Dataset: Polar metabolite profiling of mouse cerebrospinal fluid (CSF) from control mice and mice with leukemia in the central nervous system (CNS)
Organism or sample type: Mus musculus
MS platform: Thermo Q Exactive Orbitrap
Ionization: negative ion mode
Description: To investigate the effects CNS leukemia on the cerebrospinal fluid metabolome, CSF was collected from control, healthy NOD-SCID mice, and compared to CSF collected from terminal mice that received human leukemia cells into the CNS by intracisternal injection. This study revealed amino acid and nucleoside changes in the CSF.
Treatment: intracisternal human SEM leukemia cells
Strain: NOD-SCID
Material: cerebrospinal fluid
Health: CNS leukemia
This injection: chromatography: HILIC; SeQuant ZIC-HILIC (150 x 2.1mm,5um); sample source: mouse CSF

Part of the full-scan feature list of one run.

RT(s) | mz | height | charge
301 | 177.979 | 3.4e6 | -
301 | 234.985 | 2.5e6 | -
301 | 174.099 | 2.3e6 | -
301 | 348.012 | 2.1e6 | -
302 | 395.015 | 2.5e6 | -
303 | 395.180 | 4.4e6 | -
303 | 258.004 | 3.6e6 | -
303 | 123.986 | 2.2e6 | -
303 | 262.977 | 1.6e6 | -
303 | 233.977 | 1.6e6 | -
303 | 302.015 | 1.4e6 | -
303 | 88.217 | 1.2e6 | -
304 | 395.996 | 4.2e6 | -
304 | 306.840 | 1.3e6 | -
306 | 87.009 | 4.6e6 | -
306 | 257.869 | 4.2e6 | -
306 | 416.948 | 2.1e6 | -
306 | 259.963 | 1.8e6 | -
307 | 262.989 | 4.3e6 | -
308 | 154.996 | 4.6e6 | -
308 | 124.987 | 3.6e6 | -
308 | 228.008 | 2.3e6 | -
308 | 394.877 | 2.0e6 | -
308 | 309.993 | 1.6e6 | -
309 | 201.021 | 3.3e6 | -
309 | 178.987 | 2.0e6 | -
311 | 201.002 | 4.1e6 | -
311 | 257.959 | 3.7e6 | -
311 | 139.985 | 3.4e6 | -
311 | 212.984 | 3.2e6 | -
311 | 229.016 | 2.4e6 | -
311 | 78.906 | 2.2e6 | -
311 | 350.987 | 2.2e6 | -
311 | 278.999 | 2.0e6 | -
312 | 261.600 | 1.6e6 | -
312 | 156.001 | 2.6e6 | -
312 | 262.977 | 1.3e6 | -
314 | 307.000 | 2.0e6 | -
314 | 307.004 | 4.5e6 | -
314 | 345.002 | 3.5e6 | -
314 | 395.016 | 2.6e6 | -
314 | 243.985 | 2.5e6 | -
314 | 228.996 | 2.5e6 | -
314 | 302.014 | 2.1e6 | -
314 | 245.039 | 1.7e6 | -
316 | 214.987 | 3.5e6 | -
316 | 233.976 | 1.6e6 | -
317 | 111.994 | 3.3e6 | -
319 | 257.872 | 4.8e6 | -
319 | 256.974 | 4.2e6 | -
319 | 262.983 | 2.5e6 | -
320 | 258.990 | 9.2e5 | -
321 | 395.053 | 2.2e6 | -
321 | 261.990 | 1.5e6 | -
322 | 270.997 | 4.5e6 | -
322 | 257.960 | 3.3e6 | -
322 | 200.013 | 2.5e6 | -
322 | 134.007 | 2.1e6 | -
323 | 257.868 | 4.1e6 | -
323 | 395.016 | 3.9e6 | -
323 | 229.993 | 2.9e6 | -
323 | 156.001 | 2.1e6 | -
323 | 244.008 | 1.8e6 | -
323 | 259.963 | 1.6e6 | -
325 | 230.995 | 2.6e6 | -
325 | 394.878 | 2.5e6 | -
325 | 214.995 | 2.3e6 | -
327 | 154.996 | 4.8e6 | -
327 | 258.095 | 4.3e6 | -
327 | 138.988 | 3.8e6 | -
327 | 198.002 | 3.8e6 | -
327 | 177.979 | 3.3e6 | -
327 | 226.009 | 2.7e6 | -
327 | 243.990 | 2.7e6 | -
327 | 812.922 | 2.5e6 | -
327 | 91.700 | 2.2e6 | -
327 | 229.016 | 2.0e6 | -
327 | 258.015 | 1.7e6 | -
328 | 348.012 | 2.4e6 | -
328 | 205.974 | 2.4e6 | -
328 | 94.996 | 2.3e6 | -
330 | 175.010 | 4.9e6 | -
330 | 228.979 | 4.7e6 | -
330 | 88.107 | 3.4e6 | -
330 | 233.986 | 2.2e6 | -
331 | 232.986 | 3.1e6 | -
331 | 112.987 | 2.7e6 | -
331 | 234.970 | 2.4e6 | -
331 | 275.013 | 1.7e6 | -
333 | 88.105 | 3.7e6 | -
333 | 201.002 | 3.1e6 | -
333 | 228.008 | 2.2e6 | -
333 | 88.988 | 1.9e6 | -
335 | 258.091 | 4.6e6 | -
335 | 394.878 | 2.5e6 | -
335 | 278.999 | 2.2e6 | -
335 | 243.985 | 2.2e6 | -
335 | 395.046 | 1.9e6 | -
336 | 258.004 | 4.5e6 | -
336 | 154.995 | 3.8e6 | -
336 | 177.979 | 3.5e6 | -
336 | 164.989 | 2.6e6 | -
336 | 395.057 | 1.8e6 | -
338 | 171.015 | 4.8e6 | -
338 | 258.090 | 4.4e6 | -
338 | 232.993 | 3.7e6 | -
338 | 123.986 | 2.9e6 | -
338 | 212.018 | 2.4e6 | -
338 | 322.989 | 1.8e6 | -
339 | 258.095 | 4.6e6 | -
339 | 394.916 | 4.2e6 | -
339 | 212.984 | 3.1e6 | -
339 | 302.015 | 1.6e6 | -
341 | 154.996 | 4.6e6 | -
341 | 258.977 | 4.4e6 | -
341 | 257.959 | 2.9e6 | -
341 | 88.108 | 2.0e6 | -
342 | 307.004 | 2.6e6 | -
343 | 154.003 | 3.2e6 | -
343 | 156.001 | 3.0e6 | -
343 | 588.040 | 2.0e6 | -
343 | 120.999 | 1.8e6 | -
344 | 201.002 | 2.9e6 | -
344 | 202.987 | 2.9e6 | -
344 | 225.997 | 2.8e6 | -
344 | 178.992 | 2.6e6 | -
344 | 184.023 | 2.4e6 | -
344 | 139.985 | 2.3e6 | -
344 | 394.901 | 2.3e6 | -
344 | 148.994 | 2.3e6 | -
344 | 310.977 | 2.0e6 | -
344 | 258.008 | 1.9e6 | -
344 | 233.977 | 1.8e6 | -
344 | 309.993 | 1.7e6 | -
344 | 241.974 | 1.6e6 | -
345 | 258.004 | 1.1e6 | -
346 | 812.922 | 3.3e6 | -
346 | 214.987 | 2.3e6 | -
346 | 262.983 | 2.3e6 | -
346 | 259.963 | 1.6e6 | -
346 | 348.012 | 1.2e6 | -
347 | 229.016 | 4.0e6 | -
347 | 306.967 | 3.9e6 | -
347 | 395.015 | 2.8e6 | -
347 | 689.028 | 1.3e6 | -
347 | 258.999 | 1.0e6 | -
349 | 198.015 | 2.9e6 | -
349 | 257.873 | 1.8e6 | -
349 | 335.017 | 1.5e6 | -
349 | 323.980 | 9.3e5 | -
350 | 153.992 | 3.6e6 | -
350 | 258.094 | 2.7e6 | -
350 | 274.000 | 1.1e6 | -
352 | 394.916 | 1.9e6 | -
352 | 117.019 | 2.0e6 | -
352 | 319.004 | 2.0e6 | -
352 | 395.023 | 1.8e6 | -
352 | 294.055 | 1.2e6 | -
354 | 80.965 | 3.0e6 | -
354 | 96.970 | 9.4e5 | -
354 | 104.043 | 9.0e5 | -
354 | 230.008 | 8.6e5 | -
355 | 395.054 | 1.0e6 | -
355 | 322.989 | 2.2e6 | -
355 | 241.036 | 2.0e6 | -
355 | 181.992 | 1.4e6 | -
355 | 270.043 | 1.4e6 | -
355 | 394.886 | 1.1e6 | -
355 | 89.002 | 1.1e6 | -
355 | 394.825 | 1.0e6 | -
355 | 270.062 | 9.7e5 | -
355 | 253.035 | 7.5e5 | -
355 | 98.994 | 6.2e5 | -
355 | 626.955 | 6.0e5 | -
357 | 245.030 | 3.1e6 | -
357 | 246.023 | 1.6e6 | -
357 | 275.041 | 8.6e5 | -
357 | 243.990 | 7.7e5 | -
357 | 492.983 | 5.8e5 | -
358 | 247.063 | 4.5e6 | -
358 | 94.981 | 4.3e6 | -
358 | 396.934 | 1.4e6 | -
358 | 136.040 | 1.1e6 | -
358 | 348.012 | 9.0e5 | -
358 | 294.055 | 7.0e5 | -
358 | 244.008 | 6.6e5 | -
358 | 78.906 | 5.7e5 | -
360 | 127.004 | 1.2e6 | -
360 | 246.067 | 1.2e6 | -
360 | 274.000 | 1.1e6 | 1
360 | 286.919 | 9.0e5 | -
362 | 130.087 | 3.6e6 | -
362 | 204.979 | 1.0e6 | -
363 | 216.979 | 7.3e5 | -
363 | 137.036 | 5.7e5 | -
363 | 230.008 | 5.6e5 | -
363 | 492.983 | 5.4e5 | -
364 | 594.979 | 6.0e5 | -
365 | 625.952 | 2.4e6 | 1
365 | 277.009 | 1.7e6 | -
